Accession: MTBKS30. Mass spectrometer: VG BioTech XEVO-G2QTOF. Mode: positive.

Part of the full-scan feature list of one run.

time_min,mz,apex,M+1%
0.95,84.044,3.1e2,-
2.28,120.080,8.9e2,-
2.28,103.055,1.4e2,-
2.29,166.087,2.3e2,-
2.48,163.038,5.3e2,-
2.68,163.040,1.7e2,-
2.81,146.062,1.9e2,-
2.82,144.079,2.8e1,-
3.05,287.055,8.7e2,-
3.21,117.029,6.7e1,-
3.78,224.169,1.6e2,-
3.80,124.111,9.6e1,-
3.91,466.114,5.2e1,-
3.92,303.050,4.5e3,13
3.92,465.102,2.1e2,-
3.92,145.049,1.1e2,-
3.98,304.051,1.2e2,-
4.10,287.055,2.9e3,-
4.13,449.114,1.9e2,-
4.20,287.054,5.5e3,18
4.20,85.030,1.3e2,-
4.20,145.048,8.1e1,-
4.21,127.038,9.9e1,-
4.21,290.063,3.4e1,-
4.22,165.022,3.5e1,-
4.49,133.100,9.6e1,-
5.23,422.201,5.1e2,-
5.23,122.027,5.1e2,-
5.23,422.180,1.0e2,-
5.23,195.114,2.1e1,-
5.28,265.162,1.4e2,-
5.55,169.086,1.2e3,-
5.55,583.221,7.7e2,-
5.55,1203.453,5.3e2,-
5.55,1122.513,2.7e2,-
5.55,431.226,1.0e2,-
5.56,467.247,2.7e2,-
5.57,1103.483,1.2e2,-
5.57,547.198,1.2e2,-
5.59,317.164,4.8e1,-
5.92,469.256,6.5e2,-
5.92,1170.481,3.6e2,-
6.23,471.272,2.2e2,-
6.23,551.236,2.1e2,-
6.23,365.136,1.5e2,-
6.24,551.224,2.7e2,-
6.25,169.086,5.4e2,-
6.25,1138.521,4.8e1,-
6.26,1057.513,3.1e2,-
6.26,453.264,1.4e2,-
6.26,472.273,1.3e2,-
6.26,1059.529,1.2e2,-
6.90,283.169,1.7e3,-
6.92,155.080,5.0e1,-
11.86,613.470,1.1e2,-
11.86,792.558,1.8e2,-
12.37,149.929,2.1e2,-
13.15,141.959,1.4e2,-
13.21,97.968,1.8e2,-
13.42,113.963,2.3e1,-
13.56,97.969,5.7e1,-
13.98,100.934,6.4e1,-
14.51,113.963,8.2e1,-
